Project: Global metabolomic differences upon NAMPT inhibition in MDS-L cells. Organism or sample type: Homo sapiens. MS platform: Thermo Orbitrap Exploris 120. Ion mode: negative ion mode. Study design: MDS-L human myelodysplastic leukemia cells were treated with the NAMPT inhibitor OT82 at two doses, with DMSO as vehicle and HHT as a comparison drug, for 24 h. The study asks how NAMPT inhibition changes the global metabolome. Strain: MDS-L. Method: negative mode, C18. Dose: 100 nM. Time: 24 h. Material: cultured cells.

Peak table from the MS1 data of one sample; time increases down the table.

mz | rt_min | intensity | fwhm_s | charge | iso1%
571.326 | 2.63 | 2.9e4 | 3 | - | -
84.009 | 2.63 | 2.9e4 | 2 | - | -
111.020 | 2.63 | 2.8e4 | 2 | - | -
470.286 | 2.64 | 5.3e4 | 7 | - | -
720.498 | 2.64 | 4.8e4 | 3 | - | -
313.129 | 2.64 | 3.2e4 | 6 | - | -
222.125 | 2.64 | 2.8e4 | 2 | - | -
491.191 | 2.64 | 2.7e4 | 4 | - | -
516.391 | 2.64 | 1.7e5 | 29 | - | -
792.576 | 2.64 | 4.5e4 | 6 | - | -
765.526 | 2.64 | 4.1e4 | 2 | - | -
333.156 | 2.64 | 3.1e4 | 4 | - | -
157.872 | 2.64 | 4.1e4 | 8 | - | -
223.798 | 2.64 | 3.8e4 | 4 | - | -
75.009 | 2.64 | 3.5e4 | 13 | - | -
475.382 | 2.64 | 3.5e4 | 4 | - | -
71.014 | 2.64 | 3.4e4 | 3 | - | -
211.134 | 2.64 | 2.9e4 | 3 | - | -
172.106 | 2.64 | 2.8e4 | 2 | - | -
173.118 | 2.65 | 4.8e4 | 6 | - | -
671.350 | 2.65 | 4.3e4 | 2 | - | -
837.542 | 2.65 | 3.9e4 | 3 | - | -
405.304 | 2.65 | 3.5e4 | 3 | - | -
162.866 | 2.65 | 3.4e4 | 2 | - | -
138.020 | 2.65 | 3.1e4 | 1 | - | -
343.140 | 2.65 | 3.1e4 | 2 | - | -
577.432 | 2.65 | 2.7e4 | 2 | - | -
241.217 | 2.65 | 1.7e5 | 4 | - | -
367.270 | 2.65 | 8.4e4 | 16 | - | -
149.945 | 2.65 | 5.6e4 | 18 | - | -
392.284 | 2.65 | 4.3e4 | 11 | - | -
542.301 | 2.65 | 3.6e4 | 2 | - | -
285.135 | 2.65 | 3.5e4 | 2 | - | -
731.437 | 2.65 | 3.5e4 | 3 | - | -
299.044 | 2.65 | 3.4e4 | 3 | - | -
247.082 | 2.65 | 3.2e4 | 2 | - | -
225.113 | 2.65 | 3.1e4 | 2 | - | -
117.019 | 2.65 | 3.1e4 | 6 | - | -
181.018 | 2.65 | 3.0e4 | 3 | - | -
116.894 | 2.65 | 2.9e4 | 2 | - | -
507.191 | 2.65 | 2.9e4 | 2 | - | -
305.023 | 2.65 | 2.8e4 | 5 | - | -
99.926 | 2.66 | 2.3e5 | 9 | - | -
679.547 | 2.66 | 4.9e4 | 2 | - | -
513.355 | 2.66 | 4.8e4 | 10 | - | -
309.205 | 2.66 | 4.6e4 | 1 | - | -
840.575 | 2.66 | 3.5e4 | 4 | - | -
269.249 | 2.66 | 3.5e4 | 6 | - | -
711.479 | 2.66 | 3.4e4 | 2 | - | -
121.016 | 2.66 | 3.3e4 | 4 | - | -
129.976 | 2.66 | 3.2e4 | 5 | - | -
121.944 | 2.66 | 3.1e4 | 2 | - | -
116.905 | 2.66 | 3.1e4 | 2 | - | -
137.941 | 2.66 | 2.6e4 | 2 | - | -
171.832 | 2.66 | 3.9e4 | 8 | - | -
912.569 | 2.66 | 3.6e4 | 3 | - | -
137.024 | 2.66 | 2.9e4 | 2 | - | -
655.457 | 2.67 | 3.4e4 | 2 | - | -
130.957 | 2.67 | 2.5e4 | 2 | - | -
272.971 | 2.67 | 2.5e4 | 2 | - | -
143.035 | 2.67 | 7.2e4 | 5 | - | -
147.019 | 2.67 | 5.0e4 | 5 | - | -
287.150 | 2.67 | 4.3e4 | 4 | - | -
442.266 | 2.67 | 3.8e4 | 2 | - | -
134.047 | 2.67 | 3.0e4 | 2 | - | -
313.238 | 2.67 | 2.9e4 | 3 | - | -
213.113 | 2.67 | 2.9e4 | 2 | - | -
269.103 | 2.68 | 4.4e4 | 8 | - | -
202.906 | 2.68 | 3.9e4 | 4 | - | -
320.190 | 2.68 | 3.8e4 | 6 | - | -
315.181 | 2.68 | 3.1e4 | 4 | - | -
569.282 | 2.68 | 2.9e4 | 3 | - | -
613.381 | 2.68 | 2.7e4 | 2 | - | -
259.082 | 2.68 | 9.2e4 | 8 | - | -
517.393 | 2.68 | 6.1e4 | 8 | - | -
779.571 | 2.68 | 4.0e4 | 15 | - | -
143.108 | 2.68 | 3.4e4 | 5 | - | -
171.030 | 2.68 | 2.8e4 | 2 | - | -
301.166 | 2.68 | 2.6e4 | 3 | - | -
137.036 | 2.69 | 9.3e4 | 24 | - | -
83.050 | 2.69 | 4.5e4 | 5 | - | -
393.312 | 2.69 | 4.2e4 | 14 | - | -
128.942 | 2.69 | 3.7e4 | 8 | - | -
345.155 | 2.69 | 3.3e4 | 3 | - | -
495.318 | 2.69 | 3.1e4 | 4 | - | -
199.098 | 2.69 | 6.4e4 | 3 | - | -
515.281 | 2.69 | 4.6e4 | 4 | - | -
701.594 | 2.69 | 2.3e5 | 9 | 1 | 42
97.066 | 2.69 | 1.1e5 | 31 | - | -
315.145 | 2.69 | 4.8e4 | 17 | - | -
470.286 | 2.69 | 3.7e4 | 3 | - | -
654.462 | 2.69 | 3.2e4 | 5 | - | -
317.160 | 2.69 | 3.1e4 | 4 | - | -
590.267 | 2.69 | 2.7e4 | 2 | - | -
309.205 | 2.70 | 3.0e5 | 2 | 1 | 16
635.474 | 2.70 | 1.1e5 | 2 | 1 | 59
323.190 | 2.70 | 1.1e5 | 2 | - | -
633.529 | 2.70 | 5.8e4 | 2 | - | -
395.293 | 2.70 | 4.8e4 | 5 | - | -
291.145 | 2.70 | 4.5e4 | 2 | - | -
746.513 | 2.70 | 4.5e4 | 9 | - | -
285.160 | 2.70 | 4.0e4 | 1 | - | -
315.109 | 2.70 | 4.0e4 | 3 | - | -
71.014 | 2.70 | 4.0e4 | 8 | - | -
275.114 | 2.70 | 3.9e4 | 4 | - | -
169.087 | 2.70 | 3.7e4 | 18 | - | -
211.060 | 2.70 | 3.5e4 | 3 | - | -
425.258 | 2.70 | 3.2e4 | 8 | - | -
403.197 | 2.70 | 3.1e4 | 3 | - | -
79.030 | 2.70 | 2.6e4 | 1 | - | -
295.189 | 2.70 | 4.1e4 | 1 | - | -
171.030 | 2.70 | 4.0e4 | 13 | - | -
95.025 | 2.70 | 3.3e4 | 4 | - | -
183.066 | 2.70 | 3.0e4 | 4 | - | -
398.230 | 2.70 | 2.8e4 | 2 | - | -
429.108 | 2.71 | 2.9e5 | 2 | 1 | 19
166.023 | 2.71 | 2.9e4 | 3 | - | -
527.200 | 2.71 | 2.9e4 | 3 | - | -
655.457 | 2.71 | 2.7e4 | 2 | - | -
465.085 | 2.71 | 9.7e4 | 1 | - | -
163.040 | 2.71 | 5.3e4 | 2 | - | -
185.045 | 2.71 | 4.5e4 | 5 | - | -
145.027 | 2.71 | 4.5e4 | 14 | - | -
561.438 | 2.71 | 3.6e4 | 4 | - | -
299.259 | 2.72 | 7.1e4 | 4 | - | -
659.544 | 2.72 | 4.3e4 | 2 | - | -
329.249 | 2.72 | 3.3e5 | 2 | 1 | 25
115.921 | 2.72 | 3.5e4 | 13 | - | -
103.957 | 2.72 | 3.4e4 | 3 | - | -
130.931 | 2.72 | 3.2e4 | 15 | - | -
731.437 | 2.72 | 3.1e4 | 2 | - | -
211.988 | 2.72 | 2.9e4 | 4 | - | -
113.061 | 2.73 | 4.3e4 | 15 | - | -
341.270 | 2.73 | 7.0e4 | 2 | - | -
135.043 | 2.73 | 5.3e4 | 14 | - | -
765.527 | 2.73 | 4.4e4 | 6 | - | -
679.547 | 2.73 | 4.2e4 | 7 | - | -
595.370 | 2.73 | 3.9e4 | 2 | - | -
864.568 | 2.73 | 3.8e4 | 2 | - | -
701.540 | 2.73 | 3.2e4 | 5 | - | -
616.357 | 2.73 | 3.1e4 | 6 | - | -
222.125 | 2.73 | 3.0e4 | 2 | - | -
233.103 | 2.73 | 2.9e4 | 3 | - | -
335.221 | 2.74 | 7.5e4 | 4 | - | -
158.975 | 2.74 | 4.9e4 | 4 | - | -
137.987 | 2.74 | 4.8e4 | 5 | - | -
138.020 | 2.74 | 4.4e4 | 2 | - | -
487.419 | 2.74 | 3.6e4 | 4 | - | -
397.333 | 2.74 | 3.3e4 | 4 | - | -
792.576 | 2.74 | 5.0e4 | 7 | - | -
199.170 | 2.74 | 4.0e4 | 5 | - | -
136.893 | 2.74 | 3.9e4 | 11 | - | -
136.991 | 2.74 | 3.7e4 | 15 | - | -
313.129 | 2.74 | 3.5e4 | 6 | - | -
211.098 | 2.74 | 3.5e4 | 5 | - | -
283.082 | 2.74 | 3.4e4 | 2 | - | -
180.957 | 2.74 | 3.4e4 | 7 | - | -
127.001 | 2.75 | 3.9e5 | 13 | - | -
99.926 | 2.75 | 2.6e5 | 8 | - | -
87.009 | 2.75 | 2.5e5 | 3 | - | -
583.513 | 2.75 | 2.3e5 | 4 | 1 | 51
217.072 | 2.75 | 8.6e4 | 1 | - | -
297.243 | 2.75 | 8.4e4 | 3 | - | -
670.300 | 2.75 | 7.7e4 | 8 | - | -
704.569 | 2.75 | 6.8e4 | 3 | 1 | 47
156.997 | 2.75 | 5.9e4 | 19 | - | -
84.009 | 2.75 | 5.2e4 | 4 | - | -
179.035 | 2.75 | 4.9e4 | 15 | - | -
212.979 | 2.75 | 4.9e4 | 13 | - | -
680.478 | 2.75 | 4.9e4 | 12 | - | -
727.609 | 2.75 | 4.6e4 | 4 | - | -
542.301 | 2.75 | 4.5e4 | 3 | - | -
311.981 | 2.75 | 4.3e4 | 3 | - | -
417.211 | 2.75 | 3.5e4 | 5 | - | -
152.986 | 2.75 | 3.3e4 | 4 | - | -
501.435 | 2.75 | 3.1e4 | 1 | - | -
259.155 | 2.75 | 2.5e4 | 2 | - | -
120.032 | 2.75 | 1.5e5 | 117 | - | -
301.217 | 2.75 | 6.2e4 | 2 | - | -
279.164 | 2.75 | 5.2e4 | 13 | - | -
128.933 | 2.75 | 4.9e4 | 24 | - | -
100.926 | 2.75 | 3.8e4 | 8 | - | -
211.060 | 2.75 | 3.5e4 | 2 | - | -
255.124 | 2.75 | 3.3e4 | 2 | - | -
155.035 | 2.75 | 3.2e4 | 4 | - | -
661.490 | 2.75 | 3.1e4 | 2 | - | -
254.221 | 2.76 | 1.7e5 | 4 | - | -
172.958 | 2.76 | 4.2e4 | 3 | - | -
143.021 | 2.76 | 3.7e4 | 13 | - | -
481.302 | 2.76 | 3.1e4 | 2 | - | -
173.118 | 2.76 | 2.8e4 | 2 | - | -
116.964 | 2.76 | 5.5e4 | 6 | - | -
269.249 | 2.76 | 3.9e4 | 6 | - | -
472.258 | 2.76 | 3.8e4 | 4 | - | -
647.306 | 2.76 | 3.8e4 | 6 | - | -
247.119 | 2.76 | 3.2e4 | 4 | - | -
337.236 | 2.76 | 3.1e4 | 2 | - | -
345.155 | 2.77 | 4.5e4 | 5 | - | -
155.866 | 2.77 | 4.1e4 | 2 | - | -
161.936 | 2.77 | 3.0e4 | 4 | - | -
